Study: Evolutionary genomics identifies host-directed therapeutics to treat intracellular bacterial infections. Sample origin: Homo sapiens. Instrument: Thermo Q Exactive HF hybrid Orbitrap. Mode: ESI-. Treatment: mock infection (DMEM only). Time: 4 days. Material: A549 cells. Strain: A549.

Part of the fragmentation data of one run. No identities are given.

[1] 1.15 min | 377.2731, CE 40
n | m/z (Th) | Intensity
1 | 56.341 | 441
2 | 98.318 | 575
3 | 103.882 | 600
4 | 108.313 | 547
5 | 169.530 | 519
6 | 182.018 | 497
7 | 251.535 | 593
8 | 301.774 | 1000

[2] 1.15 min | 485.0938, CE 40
n | m/z (Th) | Intensity
1 | 53.920 | 327
2 | 53.923 | 173
3 | 62.963 | 451
4 | 78.958 | 191
5 | 280.124 | 190
6 | 291.191 | 55
7 | 301.788 | 252
8 | 421.311 | 185
9 | 469.250 | 1000
10 | 470.260 | 75

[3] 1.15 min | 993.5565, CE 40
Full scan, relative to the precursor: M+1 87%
n | m/z (Th) | Intensity
1 | 301.792 | 33
2 | 469.252 | 142
3 | 485.282 | 1000
4 | 993.559 | 244

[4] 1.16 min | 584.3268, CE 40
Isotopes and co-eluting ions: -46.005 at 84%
n | m/z (Th) | Intensity
1 | 51.016 | 220
2 | 167.972 | 248
3 | 212.001 | 246
4 | 267.306 | 230
5 | 301.787 | 1000
6 | 394.319 | 304
7 | 485.285 | 995
8 | 581.799 | 255

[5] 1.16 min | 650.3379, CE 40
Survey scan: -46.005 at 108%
n | m/z (Th) | Intensity
1 | 62.963 | 106
2 | 174.946 | 77
3 | 301.799 | 114
4 | 485.284 | 1000
5 | 486.286 | 295

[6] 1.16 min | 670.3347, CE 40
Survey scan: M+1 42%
n | m/z (Th) | Intensity
1 | 244.935 | 274
2 | 301.807 | 311
3 | 322.342 | 314
4 | 384.377 | 367
5 | 436.063 | 304
6 | 485.284 | 1000
7 | 504.132 | 315
8 | 532.679 | 326
9 | 591.147 | 313
10 | 620.113 | 309

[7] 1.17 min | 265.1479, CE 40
n | m/z (Th) | Intensity
1 | 96.959 | 1000
2 | 185.007 | 72
3 | 215.275 | 79
4 | 265.148 | 934

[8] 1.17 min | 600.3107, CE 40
n | m/z (Th) | Intensity
1 | 50.941 | 570
2 | 89.992 | 568
3 | 132.148 | 546
4 | 138.050 | 584
5 | 198.903 | 554
6 | 301.776 | 737
7 | 301.811 | 644
8 | 342.941 | 622
9 | 446.231 | 639
10 | 485.283 | 1000

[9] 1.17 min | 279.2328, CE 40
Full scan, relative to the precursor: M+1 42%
n | m/z (Th) | Intensity
1 | 71.603 | 51
2 | 72.345 | 50
3 | 119.660 | 55
4 | 181.392 | 62
5 | 241.616 | 58
6 | 279.233 | 1000

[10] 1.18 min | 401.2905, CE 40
n | m/z (Th) | Intensity
1 | 76.936 | 335
2 | 95.932 | 350
3 | 158.930 | 376
4 | 185.117 | 388
5 | 285.986 | 361
6 | 301.786 | 1000

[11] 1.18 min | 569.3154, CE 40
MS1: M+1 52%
n | m/z (Th) | Intensity
1 | 89.958 | 178
2 | 273.900 | 186
3 | 283.300 | 211
4 | 287.314 | 169
5 | 301.805 | 530
6 | 459.433 | 169
7 | 485.282 | 1000
8 | 495.709 | 191

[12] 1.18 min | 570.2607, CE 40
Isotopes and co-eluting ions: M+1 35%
n | m/z (Th) | Intensity
1 | 80.909 | 93
2 | 151.092 | 94
3 | 301.696 | 94
4 | 301.792 | 325
5 | 328.098 | 90
6 | 373.928 | 90
7 | 485.283 | 1000
8 | 486.286 | 187
9 | 570.263 | 186

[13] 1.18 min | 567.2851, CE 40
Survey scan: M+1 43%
n | m/z (Th) | Intensity
1 | 50.856 | 78
2 | 53.224 | 71
3 | 70.068 | 69
4 | 82.666 | 71
5 | 131.304 | 75
6 | 301.807 | 93
7 | 485.282 | 1000

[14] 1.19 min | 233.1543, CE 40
n | m/z (Th) | Intensity
1 | 59.013 | 268
2 | 59.966 | 46
3 | 195.046 | 48
4 | 214.913 | 239
5 | 233.155 | 1000

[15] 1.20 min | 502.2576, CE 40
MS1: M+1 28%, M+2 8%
n | m/z (Th) | Intensity
1 | 74.071 | 128
2 | 134.061 | 135
3 | 277.218 | 1000
4 | 301.781 | 383
5 | 311.785 | 131

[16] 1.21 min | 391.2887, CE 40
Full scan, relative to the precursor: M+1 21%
n | m/z (Th) | Intensity
1 | 59.013 | 1000
2 | 82.393 | 34
3 | 97.299 | 31
4 | 301.790 | 48
5 | 306.475 | 39

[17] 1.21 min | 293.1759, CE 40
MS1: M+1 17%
n | m/z (Th) | Intensity
1 | 96.959 | 320
2 | 132.153 | 96
3 | 136.089 | 363
4 | 192.115 | 249
5 | 193.159 | 595
6 | 220.147 | 558
7 | 221.154 | 1000
8 | 236.106 | 662
9 | 249.186 | 212
10 | 293.176 | 616

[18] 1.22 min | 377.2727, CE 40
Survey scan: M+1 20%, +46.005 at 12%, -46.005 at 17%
n | m/z (Th) | Intensity
1 | 143.802 | 389
2 | 215.677 | 471
3 | 301.782 | 1000
4 | 326.214 | 388

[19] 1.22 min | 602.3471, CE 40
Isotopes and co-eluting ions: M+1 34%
n | m/z (Th) | Intensity
1 | 94.927 | 245
2 | 191.201 | 236
3 | 198.968 | 271
4 | 301.793 | 420
5 | 303.233 | 1000
6 | 528.310 | 360
7 | 573.385 | 266

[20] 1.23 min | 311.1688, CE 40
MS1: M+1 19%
n | m/z (Th) | Intensity
1 | 50.928 | 66
2 | 69.059 | 73
3 | 183.011 | 373
4 | 301.782 | 164
5 | 311.169 | 1000

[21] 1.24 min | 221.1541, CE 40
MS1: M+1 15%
n | m/z (Th) | Intensity
1 | 59.013 | 26
2 | 169.180 | 20
3 | 205.122 | 20
4 | 221.154 | 1000

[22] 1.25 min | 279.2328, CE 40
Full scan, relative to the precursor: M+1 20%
n | m/z (Th) | Intensity
1 | 53.989 | 47
2 | 58.038 | 51
3 | 73.174 | 50
4 | 79.562 | 68
5 | 171.268 | 51
6 | 279.233 | 1000

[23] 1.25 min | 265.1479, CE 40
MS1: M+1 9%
n | m/z (Th) | Intensity
1 | 56.062 | 51
2 | 74.073 | 48
3 | 96.959 | 1000
4 | 106.961 | 49
5 | 127.165 | 58
6 | 265.148 | 901

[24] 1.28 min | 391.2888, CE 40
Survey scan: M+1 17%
n | m/z (Th) | Intensity
1 | 59.013 | 1000
2 | 133.174 | 33
3 | 301.785 | 56

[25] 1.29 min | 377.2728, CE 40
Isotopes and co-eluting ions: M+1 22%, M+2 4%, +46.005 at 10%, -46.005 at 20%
n | m/z (Th) | Intensity
1 | 54.577 | 315
2 | 55.624 | 370
3 | 92.222 | 406
4 | 117.419 | 344
5 | 119.798 | 388
6 | 301.798 | 1000

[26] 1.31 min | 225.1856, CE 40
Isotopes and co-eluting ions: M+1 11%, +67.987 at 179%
n | m/z (Th) | Intensity
1 | 57.003 | 49
2 | 136.966 | 58
3 | 154.204 | 47
4 | 199.905 | 62
5 | 225.185 | 1000

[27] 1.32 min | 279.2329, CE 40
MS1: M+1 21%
n | m/z (Th) | Intensity
1 | 56.931 | 57
2 | 57.958 | 63
3 | 214.069 | 65
4 | 273.341 | 63
5 | 279.233 | 1000

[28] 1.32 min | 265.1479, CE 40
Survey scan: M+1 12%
n | m/z (Th) | Intensity
1 | 96.959 | 1000
2 | 163.206 | 61
3 | 192.953 | 64
4 | 265.148 | 978

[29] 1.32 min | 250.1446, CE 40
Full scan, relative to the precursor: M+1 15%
n | m/z (Th) | Intensity
1 | 66.775 | 37
2 | 75.388 | 35
3 | 82.761 | 40
4 | 115.920 | 38
5 | 250.145 | 1000

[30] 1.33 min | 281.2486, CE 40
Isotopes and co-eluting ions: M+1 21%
n | m/z (Th) | Intensity
1 | 281.249 | 1000

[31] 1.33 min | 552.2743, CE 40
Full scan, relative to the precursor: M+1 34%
n | m/z (Th) | Intensity
1 | 70.895 | 221
2 | 78.958 | 527
3 | 83.975 | 240
4 | 140.011 | 315
5 | 232.105 | 240
6 | 283.245 | 411
7 | 301.814 | 249
8 | 324.148 | 249
9 | 327.234 | 1000

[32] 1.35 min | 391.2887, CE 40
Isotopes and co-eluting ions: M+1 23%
n | m/z (Th) | Intensity
1 | 59.013 | 1000
2 | 122.087 | 32
3 | 301.799 | 40

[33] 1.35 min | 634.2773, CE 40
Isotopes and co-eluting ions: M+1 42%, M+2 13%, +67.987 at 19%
n | m/z (Th) | Intensity
1 | 73.884 | 294
2 | 95.856 | 323
3 | 212.093 | 283
4 | 301.794 | 555
5 | 305.929 | 298
6 | 327.233 | 1000
7 | 552.274 | 629

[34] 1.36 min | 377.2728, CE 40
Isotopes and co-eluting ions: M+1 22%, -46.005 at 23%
n | m/z (Th) | Intensity
1 | 119.842 | 1000
2 | 189.227 | 823
3 | 191.923 | 778
4 | 232.101 | 828
5 | 255.134 | 929
6 | 315.283 | 915

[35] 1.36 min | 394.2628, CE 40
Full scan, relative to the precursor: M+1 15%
n | m/z (Th) | Intensity
1 | 61.987 | 1000
2 | 66.831 | 400
3 | 249.028 | 335
4 | 301.779 | 369
5 | 308.427 | 372

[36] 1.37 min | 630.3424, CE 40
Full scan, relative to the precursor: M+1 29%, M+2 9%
n | m/z (Th) | Intensity
1 | 59.013 | 244
2 | 78.958 | 206
3 | 228.738 | 212
4 | 301.786 | 781
5 | 303.233 | 1000
6 | 556.307 | 641
7 | 569.828 | 247
8 | 578.666 | 231

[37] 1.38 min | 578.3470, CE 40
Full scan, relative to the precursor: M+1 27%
n | m/z (Th) | Intensity
1 | 279.233 | 1000
2 | 301.785 | 450
3 | 433.431 | 301
4 | 504.313 | 550

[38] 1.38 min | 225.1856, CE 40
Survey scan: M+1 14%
n | m/z (Th) | Intensity
1 | 54.825 | 38
2 | 64.900 | 39
3 | 76.144 | 38
4 | 171.750 | 37
5 | 207.175 | 45
6 | 225.185 | 1000

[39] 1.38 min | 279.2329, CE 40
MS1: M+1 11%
n | m/z (Th) | Intensity
1 | 56.971 | 66
2 | 68.879 | 57
3 | 96.959 | 85
4 | 138.815 | 63
5 | 279.233 | 1000

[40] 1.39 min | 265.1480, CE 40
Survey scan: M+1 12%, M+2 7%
n | m/z (Th) | Intensity
1 | 86.030 | 60
2 | 90.071 | 58
3 | 96.959 | 1000
4 | 241.059 | 50
5 | 265.148 | 848

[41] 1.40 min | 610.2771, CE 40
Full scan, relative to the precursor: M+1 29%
n | m/z (Th) | Intensity
1 | 78.958 | 231
2 | 94.967 | 185
3 | 100.919 | 200
4 | 204.971 | 200
5 | 301.793 | 266
6 | 303.230 | 1000
7 | 528.278 | 451

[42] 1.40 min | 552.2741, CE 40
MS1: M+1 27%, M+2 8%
n | m/z (Th) | Intensity
1 | 64.978 | 232
2 | 78.958 | 383
3 | 140.011 | 319
4 | 141.108 | 243
5 | 241.925 | 245
6 | 266.912 | 247
7 | 283.246 | 284
8 | 301.783 | 777
9 | 327.234 | 1000

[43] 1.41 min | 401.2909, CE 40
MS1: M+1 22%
n | m/z (Th) | Intensity
1 | 89.918 | 552
2 | 203.242 | 761
3 | 207.955 | 637
4 | 301.790 | 1000
5 | 328.360 | 542

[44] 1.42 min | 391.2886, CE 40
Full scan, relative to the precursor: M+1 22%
n | m/z (Th) | Intensity
1 | 59.013 | 1000
2 | 301.789 | 55

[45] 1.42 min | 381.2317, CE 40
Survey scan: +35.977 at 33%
n | m/z (Th) | Intensity
1 | 62.944 | 70
2 | 96.959 | 516
3 | 122.975 | 79
4 | 201.219 | 82
5 | 215.259 | 87
6 | 217.003 | 128
7 | 301.775 | 189
8 | 381.231 | 1000

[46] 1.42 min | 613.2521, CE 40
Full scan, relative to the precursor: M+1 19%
n | m/z (Th) | Intensity
1 | 61.987 | 1000
2 | 303.235 | 421
3 | 350.230 | 265
4 | 407.133 | 253
5 | 528.276 | 424

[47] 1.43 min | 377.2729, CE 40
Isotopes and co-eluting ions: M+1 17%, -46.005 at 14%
n | m/z (Th) | Intensity
1 | 149.850 | 457
2 | 154.057 | 570
3 | 247.870 | 593
4 | 264.217 | 621
5 | 301.797 | 1000

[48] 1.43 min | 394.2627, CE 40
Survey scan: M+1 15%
n | m/z (Th) | Intensity
1 | 55.713 | 248
2 | 59.224 | 247
3 | 61.987 | 1000
4 | 104.455 | 301
5 | 157.864 | 297
6 | 205.516 | 251
7 | 301.780 | 517

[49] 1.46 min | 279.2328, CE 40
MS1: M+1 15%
n | m/z (Th) | Intensity
1 | 74.968 | 48
2 | 187.798 | 58
3 | 279.233 | 1000

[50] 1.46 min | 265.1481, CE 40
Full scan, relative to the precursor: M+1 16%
n | m/z (Th) | Intensity
1 | 66.017 | 55
2 | 96.959 | 1000
3 | 173.921 | 63
4 | 265.148 | 909

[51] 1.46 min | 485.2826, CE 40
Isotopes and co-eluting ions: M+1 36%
n | m/z (Th) | Intensity
1 | 53.039 | 118
2 | 54.951 | 136
3 | 60.053 | 127
4 | 301.784 | 237
5 | 470.869 | 129
6 | 485.283 | 1000

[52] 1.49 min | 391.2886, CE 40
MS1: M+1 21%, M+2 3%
n | m/z (Th) | Intensity
1 | 59.012 | 1000
2 | 301.781 | 38

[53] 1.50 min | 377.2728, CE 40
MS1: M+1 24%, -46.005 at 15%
n | m/z (Th) | Intensity
1 | 51.601 | 548
2 | 72.403 | 571
3 | 94.405 | 468
4 | 256.624 | 530
5 | 301.783 | 1000
6 | 320.731 | 539

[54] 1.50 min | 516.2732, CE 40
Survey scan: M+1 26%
n | m/z (Th) | Intensity
1 | 71.070 | 403
2 | 78.958 | 470
3 | 82.078 | 413
4 | 98.021 | 432
5 | 131.063 | 379
6 | 255.717 | 388
7 | 291.233 | 1000
8 | 301.798 | 499
9 | 417.386 | 421

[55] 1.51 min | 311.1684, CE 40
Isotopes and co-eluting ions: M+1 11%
n | m/z (Th) | Intensity
1 | 136.883 | 63
2 | 183.011 | 473
3 | 223.206 | 76
4 | 301.791 | 104
5 | 311.169 | 1000

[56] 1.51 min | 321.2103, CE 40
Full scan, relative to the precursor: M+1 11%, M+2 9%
n | m/z (Th) | Intensity
1 | 96.959 | 947
2 | 164.997 | 67
3 | 298.226 | 71
4 | 301.789 | 107
5 | 321.210 | 1000

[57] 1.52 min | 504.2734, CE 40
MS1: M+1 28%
n | m/z (Th) | Intensity
1 | 50.176 | 125
2 | 81.730 | 169
3 | 95.649 | 136
4 | 106.775 | 125
5 | 111.636 | 130
6 | 121.314 | 141
7 | 208.325 | 138
8 | 279.232 | 1000
9 | 299.452 | 125
10 | 301.790 | 384

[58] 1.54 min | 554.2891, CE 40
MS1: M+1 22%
n | m/z (Th) | Intensity
1 | 50.217 | 300
2 | 59.605 | 349
3 | 211.337 | 384
4 | 255.232 | 629
5 | 299.424 | 333
6 | 301.805 | 496
7 | 329.251 | 1000

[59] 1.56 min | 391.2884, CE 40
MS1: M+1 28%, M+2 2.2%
n | m/z (Th) | Intensity
1 | 59.012 | 1000
2 | 301.794 | 53

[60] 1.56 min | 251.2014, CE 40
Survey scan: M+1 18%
n | m/z (Th) | Intensity
1 | 53.679 | 54
2 | 59.317 | 59
3 | 76.356 | 61
4 | 85.724 | 76
5 | 251.202 | 1000

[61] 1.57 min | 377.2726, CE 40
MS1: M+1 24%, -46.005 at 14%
n | m/z (Th) | Intensity
1 | 58.746 | 437
2 | 59.012 | 414
3 | 65.687 | 374
4 | 69.316 | 391
5 | 301.786 | 1000

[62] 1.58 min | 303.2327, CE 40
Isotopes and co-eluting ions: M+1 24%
n | m/z (Th) | Intensity
1 | 139.949 | 76
2 | 303.232 | 1000

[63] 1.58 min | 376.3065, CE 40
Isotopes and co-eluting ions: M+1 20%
n | m/z (Th) | Intensity
1 | 59.013 | 1000
2 | 150.084 | 136
3 | 216.012 | 116
4 | 301.796 | 185

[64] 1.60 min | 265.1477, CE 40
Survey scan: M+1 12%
n | m/z (Th) | Intensity
1 | 51.532 | 62
2 | 60.304 | 71
3 | 96.959 | 983
4 | 105.165 | 67
5 | 125.351 | 80
6 | 188.126 | 59
7 | 265.147 | 1000

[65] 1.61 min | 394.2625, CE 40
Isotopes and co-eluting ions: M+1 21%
n | m/z (Th) | Intensity
1 | 61.987 | 1000
2 | 131.121 | 300
3 | 167.822 | 280
4 | 301.792 | 569

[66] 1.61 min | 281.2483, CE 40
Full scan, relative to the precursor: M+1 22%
n | m/z (Th) | Intensity
1 | 153.820 | 7
2 | 281.248 | 1000

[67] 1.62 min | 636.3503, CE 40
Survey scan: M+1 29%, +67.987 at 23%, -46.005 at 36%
n | m/z (Th) | Intensity
1 | 59.013 | 1000
2 | 60.075 | 84
3 | 81.065 | 79
4 | 141.016 | 628
5 | 251.314 | 78
6 | 301.805 | 259
7 | 329.025 | 80

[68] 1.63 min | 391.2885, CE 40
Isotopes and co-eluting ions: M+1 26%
n | m/z (Th) | Intensity
1 | 59.013 | 1000

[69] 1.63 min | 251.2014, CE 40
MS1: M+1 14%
n | m/z (Th) | Intensity
1 | 52.052 | 31
2 | 59.013 | 156
3 | 251.202 | 1000

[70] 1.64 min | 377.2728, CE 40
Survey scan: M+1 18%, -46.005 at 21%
n | m/z (Th) | Intensity
1 | 59.329 | 705
2 | 61.248 | 802
3 | 67.300 | 669
4 | 107.494 | 766
5 | 204.205 | 755
6 | 269.068 | 771
7 | 283.587 | 928
8 | 301.800 | 1000

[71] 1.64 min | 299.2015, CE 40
n | m/z (Th) | Intensity
1 | 59.013 | 63
2 | 121.907 | 30
3 | 130.984 | 32
4 | 142.901 | 31
5 | 217.004 | 33
6 | 251.238 | 51
7 | 253.254 | 824
8 | 299.202 | 1000

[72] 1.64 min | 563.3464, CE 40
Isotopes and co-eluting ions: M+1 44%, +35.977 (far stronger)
n | m/z (Th) | Intensity
1 | 219.025 | 198
2 | 234.989 | 238
3 | 268.215 | 227
4 | 281.247 | 1000
5 | 321.954 | 214
6 | 424.906 | 219
7 | 506.329 | 408

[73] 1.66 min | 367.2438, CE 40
n | m/z (Th) | Intensity
1 | 56.076 | 242
2 | 212.145 | 251
3 | 301.789 | 1000

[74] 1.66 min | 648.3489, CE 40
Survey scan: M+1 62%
n | m/z (Th) | Intensity
1 | 59.013 | 372
2 | 127.000 | 1000
3 | 226.973 | 279
4 | 294.851 | 313
5 | 301.786 | 735
6 | 493.334 | 375

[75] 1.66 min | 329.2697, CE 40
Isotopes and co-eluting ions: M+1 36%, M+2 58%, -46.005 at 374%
n | m/z (Th) | Intensity
1 | 52.055 | 181
2 | 118.987 | 170
3 | 130.010 | 196
4 | 137.085 | 168
5 | 162.004 | 155
6 | 239.238 | 387
7 | 276.140 | 185
8 | 301.785 | 283
9 | 329.273 | 1000

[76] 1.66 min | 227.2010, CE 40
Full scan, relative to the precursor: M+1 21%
n | m/z (Th) | Intensity
1 | 57.034 | 148
2 | 66.954 | 107
3 | 91.037 | 95
4 | 131.873 | 113
5 | 227.201 | 1000

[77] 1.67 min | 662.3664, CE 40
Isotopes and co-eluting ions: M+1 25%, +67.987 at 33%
n | m/z (Th) | Intensity
1 | 59.012 | 1000
2 | 141.016 | 775
3 | 290.067 | 158
4 | 301.780 | 394
5 | 301.813 | 189
6 | 306.263 | 154

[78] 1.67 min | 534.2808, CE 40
n | m/z (Th) | Intensity
1 | 52.060 | 170
2 | 67.917 | 174
3 | 78.958 | 214
4 | 79.045 | 199
5 | 109.944 | 206
6 | 255.234 | 1000
7 | 301.773 | 301
8 | 301.805 | 291
9 | 377.400 | 195
10 | 452.280 | 607

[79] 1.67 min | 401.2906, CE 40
n | m/z (Th) | Intensity
1 | 57.230 | 632
2 | 66.835 | 647
3 | 77.110 | 574
4 | 83.145 | 594
5 | 89.853 | 716
6 | 96.481 | 611
7 | 109.302 | 617
8 | 184.773 | 591
9 | 205.169 | 637
10 | 301.785 | 1000

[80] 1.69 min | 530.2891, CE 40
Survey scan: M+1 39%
n | m/z (Th) | Intensity
1 | 56.915 | 103
2 | 78.958 | 140
3 | 79.090 | 105
4 | 301.781 | 302
5 | 305.249 | 1000

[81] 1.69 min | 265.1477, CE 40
n | m/z (Th) | Intensity
1 | 96.959 | 934
2 | 190.197 | 58
3 | 243.060 | 52
4 | 244.238 | 68
5 | 265.147 | 1000

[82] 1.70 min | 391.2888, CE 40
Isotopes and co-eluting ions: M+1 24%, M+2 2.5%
n | m/z (Th) | Intensity
1 | 59.013 | 1000
2 | 301.787 | 41

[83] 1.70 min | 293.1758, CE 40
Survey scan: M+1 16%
n | m/z (Th) | Intensity
1 | 96.959 | 275
2 | 136.088 | 334
3 | 192.115 | 226
4 | 193.159 | 723
5 | 205.124 | 91
6 | 220.146 | 499
7 | 221.154 | 1000
8 | 236.106 | 774
9 | 249.187 | 250
10 | 293.178 | 712

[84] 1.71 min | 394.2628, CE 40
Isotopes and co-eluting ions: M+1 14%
n | m/z (Th) | Intensity
1 | 54.284 | 280
2 | 61.987 | 1000
3 | 63.458 | 259
4 | 76.349 | 240
5 | 97.660 | 245
6 | 110.708 | 275
7 | 115.456 | 314
8 | 246.688 | 255
9 | 292.186 | 246
10 | 301.799 | 417

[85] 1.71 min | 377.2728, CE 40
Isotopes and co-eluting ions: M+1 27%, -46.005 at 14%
n | m/z (Th) | Intensity
1 | 55.788 | 468
2 | 60.623 | 581
3 | 122.459 | 460
4 | 157.784 | 542
5 | 181.454 | 534
6 | 284.162 | 530
7 | 301.794 | 1000

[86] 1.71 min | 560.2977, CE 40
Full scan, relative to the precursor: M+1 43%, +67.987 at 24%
n | m/z (Th) | Intensity
1 | 60.767 | 242
2 | 87.400 | 154
3 | 179.287 | 153
4 | 281.248 | 1000
5 | 301.784 | 538
6 | 478.293 | 253

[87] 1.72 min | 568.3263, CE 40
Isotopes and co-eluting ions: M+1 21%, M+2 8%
n | m/z (Th) | Intensity
1 | 78.958 | 116
2 | 255.233 | 1000
3 | 269.245 | 148
4 | 301.781 | 152
5 | 482.249 | 117
6 | 508.306 | 466

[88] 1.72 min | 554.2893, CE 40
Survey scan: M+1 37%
n | m/z (Th) | Intensity
1 | 78.958 | 354
2 | 301.803 | 363
3 | 329.248 | 1000
4 | 480.312 | 374

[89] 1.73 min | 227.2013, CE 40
n | m/z (Th) | Intensity
1 | 57.033 | 87
2 | 61.030 | 70
3 | 72.918 | 74
4 | 80.040 | 69
5 | 147.891 | 77
6 | 227.201 | 1000

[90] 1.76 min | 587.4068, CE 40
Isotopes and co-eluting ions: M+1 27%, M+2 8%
n | m/z (Th) | Intensity
1 | 59.013 | 145
2 | 78.958 | 158
3 | 93.082 | 85
4 | 224.068 | 93
5 | 242.070 | 66
6 | 288.292 | 1000
7 | 301.790 | 290
8 | 513.366 | 677

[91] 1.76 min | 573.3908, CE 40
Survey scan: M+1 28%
n | m/z (Th) | Intensity
1 | 78.958 | 174
2 | 224.069 | 51
3 | 232.766 | 47
4 | 259.797 | 47
5 | 288.292 | 1000
6 | 301.785 | 76
7 | 475.708 | 42
8 | 513.369 | 746

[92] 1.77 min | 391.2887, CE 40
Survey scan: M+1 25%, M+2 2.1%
n | m/z (Th) | Intensity
1 | 59.012 | 1000
2 | 79.956 | 106
3 | 106.980 | 37
4 | 301.784 | 77

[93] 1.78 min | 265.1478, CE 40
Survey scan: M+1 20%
n | m/z (Th) | Intensity
1 | 69.100 | 52
2 | 96.959 | 1000
3 | 106.115 | 55
4 | 192.066 | 51
5 | 265.148 | 927

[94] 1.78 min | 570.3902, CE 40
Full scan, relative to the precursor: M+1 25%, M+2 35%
n | m/z (Th) | Intensity
1 | 60.059 | 299
2 | 62.003 | 261
3 | 71.969 | 234
4 | 288.292 | 1000
5 | 301.779 | 476
6 | 513.369 | 695

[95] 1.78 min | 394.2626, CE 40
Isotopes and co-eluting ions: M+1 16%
n | m/z (Th) | Intensity
1 | 61.987 | 1000
2 | 85.963 | 294
3 | 219.901 | 256
4 | 262.737 | 307
5 | 301.776 | 432
6 | 301.810 | 531
7 | 362.924 | 300

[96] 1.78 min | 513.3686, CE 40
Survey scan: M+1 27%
n | m/z (Th) | Intensity
1 | 78.958 | 163
2 | 152.994 | 31
3 | 224.069 | 70
4 | 288.292 | 1000
5 | 513.370 | 303

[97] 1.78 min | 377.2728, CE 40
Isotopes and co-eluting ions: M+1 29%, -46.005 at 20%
n | m/z (Th) | Intensity
1 | 50.735 | 490
2 | 53.918 | 543
3 | 73.702 | 567
4 | 80.598 | 536
5 | 104.221 | 538
6 | 106.838 | 572
7 | 111.108 | 561
8 | 189.691 | 605
9 | 301.798 | 1000

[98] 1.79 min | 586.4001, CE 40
n | m/z (Th) | Intensity
1 | 50.627 | 147
2 | 54.533 | 154
3 | 56.748 | 134
4 | 249.614 | 176
5 | 287.287 | 1000
6 | 301.533 | 164
7 | 301.778 | 454
8 | 512.364 | 619

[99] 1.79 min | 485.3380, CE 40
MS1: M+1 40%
n | m/z (Th) | Intensity
1 | 78.958 | 171
2 | 79.090 | 58
3 | 140.012 | 71
4 | 196.039 | 68
5 | 268.150 | 57
6 | 288.292 | 1000
7 | 301.778 | 93
8 | 301.812 | 64
9 | 388.662 | 56

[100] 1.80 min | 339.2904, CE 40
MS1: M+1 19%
n | m/z (Th) | Intensity
1 | 160.911 | 72
2 | 164.798 | 69
3 | 183.012 | 204
4 | 198.005 | 61
5 | 259.722 | 60
6 | 301.790 | 121
7 | 330.757 | 68
8 | 339.289 | 1000

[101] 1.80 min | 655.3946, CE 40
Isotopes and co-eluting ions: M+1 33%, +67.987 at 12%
n | m/z (Th) | Intensity
1 | 51.080 | 205
2 | 59.013 | 535
3 | 65.938 | 209
4 | 91.062 | 214
5 | 111.947 | 210
6 | 127.000 | 1000
7 | 226.105 | 254
8 | 301.774 | 558
9 | 301.813 | 533
10 | 366.995 | 218

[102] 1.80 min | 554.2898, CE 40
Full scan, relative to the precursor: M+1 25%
n | m/z (Th) | Intensity
1 | 66.361 | 244
2 | 84.437 | 263
3 | 301.798 | 1000
4 | 389.421 | 269

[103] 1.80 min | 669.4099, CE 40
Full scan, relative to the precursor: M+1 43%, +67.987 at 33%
n | m/z (Th) | Intensity
1 | 59.013 | 1000
2 | 66.020 | 175
3 | 78.096 | 183
4 | 141.016 | 868
5 | 301.782 | 274
6 | 642.317 | 191

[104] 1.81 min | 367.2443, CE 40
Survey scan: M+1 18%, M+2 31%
n | m/z (Th) | Intensity
1 | 78.077 | 575
2 | 79.039 | 553
3 | 86.065 | 535
4 | 244.071 | 693
5 | 301.797 | 1000

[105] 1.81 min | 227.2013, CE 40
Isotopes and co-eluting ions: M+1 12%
n | m/z (Th) | Intensity
1 | 57.033 | 18
2 | 70.915 | 15
3 | 78.957 | 18
4 | 92.910 | 19
5 | 227.201 | 1000

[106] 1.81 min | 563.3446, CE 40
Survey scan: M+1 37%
n | m/z (Th) | Intensity
1 | 85.020 | 467
2 | 128.025 | 583
3 | 130.026 | 579
4 | 263.106 | 552
5 | 272.158 | 597
6 | 281.249 | 1000
7 | 288.293 | 541
8 | 301.779 | 689
9 | 301.812 | 771
10 | 506.322 | 750

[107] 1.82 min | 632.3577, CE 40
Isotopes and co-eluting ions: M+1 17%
n | m/z (Th) | Intensity
1 | 59.013 | 342
2 | 72.914 | 231
3 | 272.039 | 262
4 | 301.781 | 402
5 | 305.248 | 1000
6 | 558.320 | 386

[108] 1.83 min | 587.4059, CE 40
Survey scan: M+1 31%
n | m/z (Th) | Intensity
1 | 59.013 | 207
2 | 131.957 | 108
3 | 177.184 | 98
4 | 288.293 | 1000
5 | 301.805 | 161
6 | 340.227 | 118
7 | 458.539 | 130
8 | 513.371 | 777

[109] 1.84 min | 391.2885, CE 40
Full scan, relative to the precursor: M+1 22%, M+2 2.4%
n | m/z (Th) | Intensity
1 | 59.013 | 1000
2 | 227.201 | 33
3 | 301.778 | 59
4 | 309.204 | 40

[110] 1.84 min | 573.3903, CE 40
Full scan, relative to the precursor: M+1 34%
n | m/z (Th) | Intensity
1 | 50.056 | 249
2 | 124.012 | 259
3 | 288.293 | 1000
4 | 301.793 | 871
5 | 311.306 | 320
6 | 513.369 | 636

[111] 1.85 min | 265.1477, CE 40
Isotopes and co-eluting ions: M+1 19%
n | m/z (Th) | Intensity
1 | 57.220 | 34
2 | 78.456 | 32
3 | 96.959 | 1000
4 | 101.209 | 39
5 | 104.634 | 33
6 | 105.069 | 36
7 | 108.840 | 45
8 | 179.612 | 35
9 | 215.346 | 37
10 | 265.148 | 866

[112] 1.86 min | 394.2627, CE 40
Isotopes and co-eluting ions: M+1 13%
n | m/z (Th) | Intensity
1 | 61.987 | 1000
2 | 107.459 | 167
3 | 107.486 | 178
4 | 142.556 | 174
5 | 239.299 | 189
6 | 243.680 | 153
7 | 301.792 | 195
8 | 311.649 | 195

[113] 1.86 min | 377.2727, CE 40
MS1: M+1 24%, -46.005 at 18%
n | m/z (Th) | Intensity
1 | 181.203 | 551
2 | 227.201 | 536
3 | 301.790 | 1000
4 | 309.206 | 497

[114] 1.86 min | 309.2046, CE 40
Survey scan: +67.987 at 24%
n | m/z (Th) | Intensity
1 | 57.974 | 70
2 | 59.013 | 207
3 | 96.959 | 232
4 | 166.791 | 56
5 | 177.789 | 65
6 | 227.201 | 1000
7 | 279.044 | 61
8 | 301.807 | 74
9 | 309.206 | 175

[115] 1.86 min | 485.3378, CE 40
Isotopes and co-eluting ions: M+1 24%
n | m/z (Th) | Intensity
1 | 59.013 | 45
2 | 78.921 | 56
3 | 78.958 | 139
4 | 90.988 | 59
5 | 174.811 | 52
6 | 196.038 | 68
7 | 288.292 | 1000
8 | 301.802 | 95
9 | 381.214 | 57
10 | 449.282 | 55

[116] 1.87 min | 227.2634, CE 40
n | m/z (Th) | Intensity
1 | 227.135 | 5
2 | 227.147 | 7
3 | 227.201 | 1000
4 | 227.253 | 9

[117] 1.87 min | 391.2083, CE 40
n | m/z (Th) | Intensity
1 | 59.013 | 1000
2 | 227.202 | 40
3 | 301.798 | 35
4 | 309.206 | 36

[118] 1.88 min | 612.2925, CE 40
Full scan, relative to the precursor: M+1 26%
n | m/z (Th) | Intensity
1 | 55.063 | 168
2 | 78.958 | 166
3 | 301.777 | 318
4 | 301.810 | 328
5 | 305.248 | 1000
6 | 528.108 | 156
7 | 530.290 | 374
